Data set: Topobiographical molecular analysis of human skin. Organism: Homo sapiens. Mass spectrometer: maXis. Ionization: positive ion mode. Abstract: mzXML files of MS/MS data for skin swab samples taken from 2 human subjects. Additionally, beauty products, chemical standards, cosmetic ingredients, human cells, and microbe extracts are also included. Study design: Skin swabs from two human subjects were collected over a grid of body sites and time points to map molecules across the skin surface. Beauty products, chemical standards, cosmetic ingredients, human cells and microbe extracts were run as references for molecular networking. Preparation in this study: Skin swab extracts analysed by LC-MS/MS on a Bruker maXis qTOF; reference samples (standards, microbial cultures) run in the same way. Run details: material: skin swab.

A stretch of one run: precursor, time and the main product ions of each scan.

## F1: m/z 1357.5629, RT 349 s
219.1210:10 315.1798:13 319.1667:8 615.3436:8 616.3254:9 675.3474:12 1057.4535:18 1058.4583:11 1117.4812:19 1118.4918:17 1119.4752:12 1177.4989:21 1178.5155:24 1237.5280:30 1238.5579:18 1297.5643:38 1298.5532:28 1299.5601:14 1352.5968:13 1353.6167:12 1354.6226:10 1357.5673:100

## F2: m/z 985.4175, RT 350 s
105.0665:14 119.0869:14 133.0996:17 138.0961:9 143.0864:10 169.0964:9 183.0747:9 197.1327:10 231.1380:10 237.1217:10 253.1947:9 315.1974:10 363.2239:9 364.2508:9 525.2856:9 565.2798:11 625.2968:11 628.2725:9 746.3387:10 854.4120:9 981.4692:11 985.4262:100

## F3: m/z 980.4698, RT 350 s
129.0693:46 131.0837:32 141.0714:22 145.1006:30 146.1010:25 207.1187:30 233.1403:25 303.2207:40 315.1869:21 326.1734:21 380.2492:22 475.2424:22 565.2825:31 603.3186:27 625.2914:24 664.3536:37 685.3150:26 748.7591:25 805.3616:27 903.4216:25 904.4146:25 980.4667:100

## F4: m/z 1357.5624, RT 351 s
201.1279:8 222.0673:9 235.1573:9 269.1368:12 356.2010:8 543.9841:9 817.3719:10 997.4421:12 1058.4761:10 1117.4640:10 1177.4994:25 1178.5118:29 1237.5300:22 1238.5173:12 1277.6252:9 1297.5460:44 1298.5461:31 1299.5345:13 1299.5599:9 1353.6099:20 1354.6263:11 1357.5667:100

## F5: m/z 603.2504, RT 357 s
105.0358:16 145.1053:8 161.1679:8 197.0173:8 209.0472:11 209.1219:8 213.1635:10 227.1673:10 230.2169:9 261.1088:76 262.1103:16 262.2265:9 274.1668:8 278.2258:9 282.1728:8 363.2040:10 365.1323:100 366.1358:45 377.2271:8 431.2068:8 569.3591:11 601.3751:14

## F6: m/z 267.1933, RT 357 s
107.0863:7 123.0450:7 128.1155:6 129.0669:6 137.1294:7 155.0460:6 167.1058:58 177.0641:7 191.1815:6 193.1410:7 205.2160:6 206.1982:6 209.1393:6 211.0152:6 229.2046:6 247.1696:9 249.1458:10 249.1772:9 251.2056:13 265.0318:6 265.1764:6 267.1939:100

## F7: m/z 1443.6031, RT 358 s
109.0654:12 125.0934:11 183.1204:12 439.2785:12 581.3226:13 641.3215:13 762.4083:15 837.3715:12 1144.4821:12 1147.5375:12 1263.5460:23 1264.5427:12 1323.5565:25 1324.5706:30 1325.5621:25 1383.5981:51 1383.6904:12 1384.5966:19 1385.6036:13 1439.6752:18 1440.6689:18 1443.6028:100

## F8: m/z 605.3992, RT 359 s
166.1093:10 167.0844:8 171.1004:13 175.0750:8 261.1075:47 262.1136:28 265.1435:13 267.0454:8 271.1580:11 293.1663:13 328.2120:13 335.2115:14 337.1019:40 338.0982:10 365.1361:100 366.1374:21 443.7021:9 496.2825:9 558.8152:8 567.9084:9 603.3510:12 603.4052:16

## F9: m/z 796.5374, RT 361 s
118.0749:5 137.1353:5 147.0782:8 149.0621:5 185.0944:5 195.0939:5 217.1619:6 233.1914:13 268.0961:5 277.2122:5 281.2021:5 325.1797:6 351.2181:5 375.2339:6 427.2654:5 453.2346:8 552.7461:6 693.4591:6 703.3262:5 779.5137:16 794.2971:6 796.5425:100

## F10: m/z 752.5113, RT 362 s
93.0666:9 128.0685:9 130.0742:16 134.0656:9 147.1461:9 163.0743:12 192.0818:9 203.1001:9 267.1565:11 315.1097:9 364.6878:9 372.0100:9 394.2108:9 410.3356:9 444.2435:9 477.1868:15 561.3713:9 604.2735:9 648.3907:10 717.4557:9 738.5081:9 752.5181:100

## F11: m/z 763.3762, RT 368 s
105.0330:7 107.0846:6 146.9804:9 164.0786:6 197.0083:5 221.0502:10 293.1485:5 321.1469:7 322.1410:6 344.1524:5 365.1340:26 366.1384:6 399.1092:7 400.2568:7 417.0736:7 421.2321:100 422.2319:28 423.2449:6 435.0873:11 436.0840:5 437.0794:12 760.2308:5

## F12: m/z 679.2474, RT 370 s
337.1038:47 338.1068:12 365.1354:100 366.1373:25 367.1420:3

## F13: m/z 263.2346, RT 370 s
105.0339:10 105.0699:17 109.0965:8 111.0783:10 119.0814:7 121.0983:8 123.0781:9 131.0395:7 133.1026:9 135.1195:9 151.1126:9 163.1478:10 165.1269:11 191.0524:10 193.1687:8 209.1135:11 219.0851:8 232.1033:7 233.2284:7 237.0208:7 245.2214:15 261.1093:100

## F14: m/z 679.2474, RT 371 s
223.1472:4 337.1041:53 338.1082:8 365.1356:100 366.1393:16 367.1404:7

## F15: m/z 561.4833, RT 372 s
95.0857:4 107.0885:4 109.0997:5 113.0567:3 123.0760:4 137.1307:3 161.0924:3 191.1762:3 261.1079:5 267.1562:4 268.1630:3 298.2219:4 303.2729:3 307.2661:5 310.2930:3 335.1393:3 361.2356:4 365.1351:5 477.3863:5 523.2725:3 559.3127:7 561.4893:100

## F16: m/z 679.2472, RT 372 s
337.1036:52 337.1948:3 338.1053:9 365.1348:100 366.1377:29 367.1414:7

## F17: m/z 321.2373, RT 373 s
91.0539:5 111.1185:5 133.1033:5 145.0909:6 146.0937:6 149.1323:9 163.0740:5 171.1365:6 179.1415:5 180.0741:5 183.1741:5 189.1689:5 221.1910:6 244.9210:5 245.2279:12 263.2326:16 264.2370:6 281.2472:10 299.1456:5 303.2334:7 319.2218:7 321.2374:100

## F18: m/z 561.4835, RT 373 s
95.0853:7 105.0317:7 105.0654:7 107.0853:7 132.0952:8 163.0755:18 183.0987:8 190.1080:7 237.1736:7 261.1062:13 290.1568:7 322.2291:17 365.1337:14 380.2721:7 413.2166:7 449.3586:7 507.3272:7 552.8575:7 559.3210:9 559.3636:7 559.3980:8 561.4855:100

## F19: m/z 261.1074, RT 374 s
105.0306:8 131.0052:8 133.1024:7 147.1221:11 207.1313:11 209.1587:8 215.0660:9 215.8188:8 220.0658:7 225.1488:5 227.1632:10 245.2232:7 246.2263:6 259.1223:8 261.1091:100

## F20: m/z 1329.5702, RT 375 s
142.0773:10 143.0824:12 161.1350:12 211.1410:9 299.1833:12 337.1932:10 528.3294:12 647.3490:12 909.4169:11 911.4111:10 1029.4716:13 1030.4574:10 1089.4900:10 1150.5084:24 1209.5193:30 1210.5540:15 1269.5402:30 1269.9248:9 1270.5699:21 1326.6105:17 1327.6714:12 1329.5669:100

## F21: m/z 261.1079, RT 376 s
109.1006:6 127.1093:6 147.1143:6 157.9684:6 161.1297:5 165.1549:6 167.1075:8 179.9940:5 189.1061:6 193.0414:7 193.1160:5 193.1381:7 225.1453:6 238.1084:6 243.1631:5 245.2216:6 250.0629:9 261.1064:100

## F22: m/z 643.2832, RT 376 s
122.1028:4 137.0979:4 147.1143:5 149.0625:4 149.0814:4 155.1425:4 213.1257:8 222.1382:5 223.1320:6 258.1888:6 284.2840:4 299.1559:5 350.2012:6 365.1352:100 366.1378:28 367.1431:6 379.7683:5 572.8179:5 623.4329:10 627.4053:5 640.4097:5 641.4149:5

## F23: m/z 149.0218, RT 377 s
93.0319:1 105.0323:6 107.0545:1 121.0275:16 122.0297:3 130.0055:2 133.0063:2 139.0533:2 149.0224:100

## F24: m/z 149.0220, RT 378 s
93.0329:2 105.0331:7 106.0365:3 116.9667:2 121.0283:17 122.0325:4 149.0226:100

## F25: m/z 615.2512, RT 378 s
105.0693:9 111.0446:4 179.1814:4 185.1342:6 203.0457:4 222.1175:4 227.2001:5 249.1331:4 297.8232:4 301.1395:8 317.8358:4 337.1037:100 338.1030:12 339.1835:4 389.2762:4 407.2942:4 425.2959:5 458.2167:5 471.2539:5 595.3945:10 612.4634:4 613.3972:8

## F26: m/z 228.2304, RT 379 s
99.0772:5 101.9835:5 105.0716:4 116.9731:4 120.9958:4 125.0954:5 133.1047:4 145.1435:4 149.0611:15 151.1137:5 153.0963:5 163.9357:4 171.0809:4 177.1062:4 178.9844:4 183.0986:4 186.1070:5 204.1093:7 207.0483:5 207.9676:4 209.0672:5 228.2312:100

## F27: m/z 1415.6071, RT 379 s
148.1191:10 183.1212:9 212.1515:9 313.2129:8 443.1993:13 553.3248:10 613.3548:10 673.3726:9 995.4772:12 1055.4998:10 1235.5345:25 1236.5310:10 1237.5574:9 1295.5710:9 1296.5736:11 1355.5779:52 1356.5872:24 1357.6040:19 1411.6339:9 1411.6777:13 1412.6548:9 1415.6052:100

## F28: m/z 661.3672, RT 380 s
107.0875:4 119.0488:3 124.1214:3 135.0802:7 164.0760:5 184.0741:5 243.1200:3 246.1425:3 271.1616:5 285.1848:3 319.2209:5 320.2219:4 321.2266:5 365.1355:100 365.2256:4 366.1380:22 453.3181:4 466.1071:3 503.4037:3 659.0902:4 659.3643:4 661.3747:5

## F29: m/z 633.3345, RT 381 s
126.0648:7 149.1010:7 165.0912:7 173.0973:8 283.1786:8 312.1201:7 319.2185:19 320.2310:14 334.2625:10 337.1041:100 337.6917:7 338.1073:26 347.1908:7 365.1315:9 366.1334:7 370.7453:7 377.2044:9 409.2536:9 453.2345:8 472.2653:7 613.3480:10 618.4179:8

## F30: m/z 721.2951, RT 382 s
112.0801:5 125.0913:6 131.0783:5 293.1351:5 318.1840:5 365.1358:100 366.1380:16 379.1490:88 380.1544:14 381.1092:8 381.1575:8 415.2456:5 425.9272:6 487.1665:5 517.7571:6 526.2559:6 544.2166:5 626.3417:5 705.4759:6 718.4304:6 719.3007:6 719.4110:6

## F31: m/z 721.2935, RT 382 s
121.0638:7 133.1004:9 157.0877:6 239.1867:5 271.1976:5 277.1693:5 309.1872:5 365.1363:65 366.1360:18 375.2531:5 379.1502:100 380.1548:34 381.1562:11 451.7037:5 480.3532:5 535.3107:6 556.1823:6 590.2554:5 687.4357:7 706.4701:6 719.4338:13 719.4772:9

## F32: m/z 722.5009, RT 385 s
105.0749:9 109.0675:9 121.0703:9 133.1003:9 141.1051:10 175.1329:10 181.1082:9 184.0726:37 187.0395:9 283.2646:16 365.1349:100 366.1386:32 379.1502:89 380.1565:15 381.1562:10 382.1084:13 509.9326:9 705.4736:19 706.4731:12 716.1806:13 719.5345:10 722.5083:75

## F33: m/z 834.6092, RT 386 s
105.0644:8 150.1052:7 173.1547:7 209.1422:9 227.0575:7 233.1706:8 249.1270:7 360.2321:8 363.1966:7 413.1119:8 455.2428:8 471.4057:8 540.5626:8 561.8416:8 575.3907:9 627.1669:7 627.6301:7 734.6219:9 771.8430:8 819.5844:7 832.6162:37 834.6135:100

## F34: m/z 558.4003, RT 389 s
133.0854:11 177.1086:6 227.1269:7 261.1095:19 277.2119:5 317.7011:6 365.1301:5 384.7359:5 403.2427:5 461.2646:6 508.3442:5 523.3598:6 527.8675:9 527.9123:5 539.4025:6 540.8903:5 549.8849:21 550.3944:12 550.8928:7 552.8416:5 556.3762:6 558.3989:100

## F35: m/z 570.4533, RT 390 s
127.1022:10 133.0385:16 149.0049:10 166.0298:10 177.0484:52 221.0570:10 225.0663:10 232.9845:12 309.0819:11 313.1617:10 315.1786:24 316.1836:17 327.0811:14 336.9795:12 365.0083:12 371.0985:32 551.2158:34 552.2156:26 553.2347:100 554.2325:48 555.2620:13 568.2390:45

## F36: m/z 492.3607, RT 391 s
101.9943:11 123.9934:12 132.9909:29 220.9818:13 242.9765:15 315.0641:17 320.8954:14 383.9601:25 384.4599:20 392.4714:22 392.9755:14 394.9477:14 428.8698:11 474.9909:17 483.5069:100 484.0105:78 484.5125:50 485.9830:30 486.4835:31 486.9845:15 489.0203:19 490.0073:15

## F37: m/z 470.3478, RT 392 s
101.9956:6 132.9905:10 260.9222:6 290.9809:6 305.0363:5 361.9684:18 370.9701:5 400.9409:5 434.9911:6 439.5126:5 441.9846:5 451.0411:10 453.4998:7 461.5097:100 462.0083:39 462.5113:18 463.0060:9 463.9842:24 464.4857:15 467.9722:7 468.0611:7 468.4627:7

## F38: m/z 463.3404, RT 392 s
127.0595:11 132.9901:20 176.9879:21 198.9883:9 229.9874:16 264.9735:22 271.0673:11 286.9741:8 361.9640:22 372.9457:8 374.9367:10 384.9701:11 393.9635:12 445.9963:8 453.0031:10 454.5040:100 455.0060:37 455.5045:21 456.9795:12 457.4752:10 460.9792:8 461.5085:43

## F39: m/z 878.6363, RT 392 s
98.9756:16 132.9883:53 176.9862:40 262.9620:17 266.9670:16 301.7171:16 309.9798:17 315.0659:21 359.0653:18 367.0098:17 441.0187:18 451.4471:19 616.9331:17 667.3691:16 668.8126:17 678.9120:18 709.1491:20 713.1188:16 754.4395:17 861.0051:100 862.0056:49 863.0246:17

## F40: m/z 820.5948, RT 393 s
107.0055:16 118.0053:16 130.9818:16 132.9895:51 168.9676:18 176.0227:16 176.9827:50 183.0742:17 257.0613:22 263.8716:17 264.9794:24 271.0742:22 308.9688:30 337.9565:22 446.9569:16 609.5184:16 634.8494:19 802.9986:100 804.0049:60 806.0162:20 817.0045:60 818.0178:31

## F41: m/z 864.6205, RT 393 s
117.0065:32 128.9733:33 132.9913:37 206.9793:33 231.0137:35 245.0277:32 248.9884:33 262.9716:36 309.9682:33 391.9942:35 422.9642:35 520.9720:40 536.9653:39 540.9949:33 636.9342:35 710.9391:37 844.9626:33 846.9990:100 848.0178:78 861.0015:67 862.0027:49 862.8625:36

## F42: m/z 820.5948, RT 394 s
130.9761:61 133.0059:66 161.0133:63 176.9865:61 220.9778:95 260.9287:68 264.9816:71 306.9797:66 315.0782:78 348.9537:63 480.9663:90 492.0172:59 502.9466:81 572.9352:61 604.9628:71 758.9212:59 803.0114:68 816.8961:59 816.9987:98 817.9317:59 818.0161:98 819.0034:100

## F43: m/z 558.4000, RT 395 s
132.9896:48 162.9618:14 176.9863:19 220.9790:22 226.9645:23 277.0154:9 288.9539:12 337.0358:10 436.4471:9 458.4658:15 506.9988:12 522.9806:9 524.9993:10 527.5093:9 529.9747:12 530.9161:9 549.4975:100 549.9987:59 550.4992:33 551.9706:12 555.9877:11 556.0419:19

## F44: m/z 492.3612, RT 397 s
101.9921:7 132.9907:16 154.9866:3 176.9839:10 198.9801:4 220.9814:4 271.0676:4 370.9741:4 383.9608:7 392.4684:12 392.9693:11 393.4736:6 414.9732:4 474.9977:5 475.4922:3 483.5069:100 484.0063:56 484.1073:4 484.5083:19 485.9868:11 486.4831:6 489.0163:5

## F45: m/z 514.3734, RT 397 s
132.9899:13 133.9954:3 176.9845:6 326.9677:4 414.4661:7 414.9680:4 417.4453:3 483.5114:6 495.0354:20 496.0357:7 496.9900:4 505.5026:43 506.0039:32 506.5055:11 507.0148:4 507.9779:8 508.4776:6 512.0505:100

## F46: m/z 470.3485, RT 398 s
101.9990:3 132.9912:17 176.9843:11 194.9787:3 273.9832:3 282.9733:6 321.0234:3 361.9668:10 370.9733:9 372.9482:3 451.0400:83 452.0433:27 453.0440:5 461.5084:97 462.0098:44 462.1537:3 462.5072:10 463.9825:11 464.4868:7 468.0552:100

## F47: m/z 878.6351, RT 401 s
127.0573:21 132.9920:49 133.9887:20 148.9878:22 149.0242:20 155.9867:21 176.9808:30 176.9993:24 192.9791:21 221.9742:21 264.9746:25 272.9782:24 308.9786:24 315.0627:45 352.9673:34 403.0394:23 471.9603:21 513.9139:24 860.9957:95 862.0021:100 863.0146:45 875.9827:22

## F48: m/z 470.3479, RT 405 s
132.9907:6 176.9836:5 183.0739:5 220.9828:7 251.9905:6 260.9242:9 307.9555:4 361.9625:16 370.9703:11 372.9422:8 373.4509:5 423.0331:4 439.5127:4 440.0045:4 461.5087:100 462.0074:26 462.5081:9 463.0122:6 463.9829:15 464.4810:8 467.0499:4 468.0518:5

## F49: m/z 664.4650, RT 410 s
80.0074:4 125.0178:4 133.0852:7 184.0751:5 201.1353:4 213.1114:4 219.1645:4 301.1425:4 337.1072:5 347.2610:5 352.1911:5 355.2876:7 365.1363:9 500.3836:6 643.4901:8 644.5034:7 660.5200:7 661.4221:5 661.5209:7 662.4714:5 662.5237:9 664.4677:100

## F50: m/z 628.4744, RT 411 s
107.0840:11 109.1000:9 145.1044:9 149.0573:8 163.0716:7 175.1461:9 180.0823:8 199.1076:8 199.1450:9 201.1643:9 213.1598:9 337.1015:19 395.3665:26 396.3718:19 413.3781:100 414.3791:32 415.3883:9 429.3722:11 431.3865:15 432.3920:8 611.4734:9 628.4655:18

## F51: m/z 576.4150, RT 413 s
133.0980:7 150.9833:7 221.1352:10 249.1520:6 261.1089:34 263.2416:6 265.1373:6 330.2397:6 337.1014:58 338.1059:12 365.1335:34 366.1263:12 373.1068:7 397.2251:11 413.3179:6 413.3769:6 431.2111:7 502.3244:7 556.4365:9 573.4622:11 574.4589:7 576.4152:100

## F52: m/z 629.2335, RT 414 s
105.0338:7 135.0778:4 135.1055:4 136.1149:3 139.1095:4 161.0594:3 163.0715:5 241.1583:4 258.2623:3 261.1100:6 269.2005:4 298.2076:3 337.0995:5 340.1582:4 390.7060:4 414.2317:4 428.2682:4 570.3320:3 593.4130:3 612.4810:4 627.4001:4 629.2345:100

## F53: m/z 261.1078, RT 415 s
112.9931:9 139.0345:9 167.1075:8 203.1364:7 203.9902:9 207.0198:8 207.1347:5 226.1476:8 227.1592:8 228.1461:9 235.8863:7 245.2229:9 246.0704:12 251.0384:8 261.1082:100

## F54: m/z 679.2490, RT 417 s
105.0295:5 143.0837:3 161.1297:3 175.1456:6 243.1285:4 263.2024:4 283.2587:3 335.2346:4 337.1022:54 338.1043:13 355.2816:4 365.1340:100 366.1371:27 367.1420:9 452.3279:4 458.3307:4 660.4160:4 663.4290:7 664.3815:4 677.4266:4 677.4502:6 677.4608:6

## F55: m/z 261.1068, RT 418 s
101.0641:8 136.0824:5 143.9890:5 149.1347:7 179.9540:5 207.0941:5 207.1428:5 209.1497:10 222.0552:7 225.0426:7 225.1500:11 227.1573:6 259.0826:4 261.1085:100

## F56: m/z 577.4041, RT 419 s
107.0859:11 115.0779:7 117.0721:8 157.1040:11 171.1174:13 173.1015:13 197.1344:7 261.1031:13 262.1157:9 285.1670:10 303.1890:10 337.1024:39 338.1138:12 365.1348:16 366.1360:10 397.3456:100 398.3512:31 415.3557:10 495.3737:9 545.4033:7 575.4102:58 577.4058:18

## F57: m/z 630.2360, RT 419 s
105.0302:8 107.0856:3 127.1161:3 163.0756:6 164.0798:4 173.0945:5 216.1463:3 221.1202:3 229.1323:3 235.1755:3 249.1646:3 261.1070:13 337.2445:4 385.1613:4 413.3787:3 432.3871:3 441.2558:3 517.3943:3 547.4160:3 584.3960:3 628.3784:3 630.2391:100

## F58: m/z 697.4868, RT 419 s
105.0725:9 133.0826:13 163.0738:19 177.1144:12 185.0734:7 197.2252:8 207.0686:7 221.2237:7 241.0102:7 283.1590:7 337.1092:17 351.2477:7 355.2868:11 365.1361:9 371.2505:7 381.1105:9 657.1772:8 693.4594:7 694.4548:10 695.3914:21 695.4427:17 697.4868:100

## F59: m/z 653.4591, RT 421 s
117.0881:3 124.0790:6 133.0823:12 155.1076:4 221.1187:5 225.1110:3 233.1823:3 336.9459:4 337.1036:100 338.1062:25 339.1055:7 353.2209:3 365.1338:13 366.1326:5 367.1432:3 570.4529:4 622.9526:5 623.4395:5 644.9510:4 645.4387:8 651.4279:8 653.4622:70

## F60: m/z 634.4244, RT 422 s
102.0670:6 124.0800:5 149.0593:5 177.1090:7 261.1061:6 293.1649:9 337.1029:13 338.1079:7 365.1380:7 511.2030:6 622.9426:13 623.4387:17 623.9391:7 625.4247:5 630.2344:5 631.2377:17 631.4466:100 631.9502:72 632.2424:16 632.4479:33 632.8895:6 634.4247:31

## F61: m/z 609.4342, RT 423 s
102.0685:3 105.0333:5 117.0912:2 124.0805:4 133.0853:7 159.1157:3 163.0751:13 177.1091:3 221.1167:5 267.1568:3 333.1851:2 365.1354:3 395.3636:41 396.3694:16 397.3748:2 411.3571:3 447.3916:3 600.9202:7 601.4197:9 601.9156:4 607.4226:3 609.4343:100

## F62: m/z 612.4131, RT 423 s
133.1011:7 155.1001:4 177.1116:5 221.1364:3 267.1493:3 289.2810:4 299.2658:3 337.1068:6 377.2148:4 395.3631:100 396.3684:30 397.3658:8 493.8176:3 531.3817:6 600.9237:13 601.4243:5 603.9074:4 609.4351:75 609.4946:5 609.9368:72 610.4373:33 612.4151:36

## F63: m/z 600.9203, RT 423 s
107.0821:6 133.0816:6 133.1045:6 163.0741:8 217.1935:6 219.0374:7 249.1954:7 256.0906:6 261.1067:24 262.1113:8 265.2027:6 279.2111:6 317.6899:7 330.7232:7 365.1347:100 366.1356:11 411.3285:7 439.2940:7 486.1470:6 502.8002:6 598.4497:12 600.9156:21
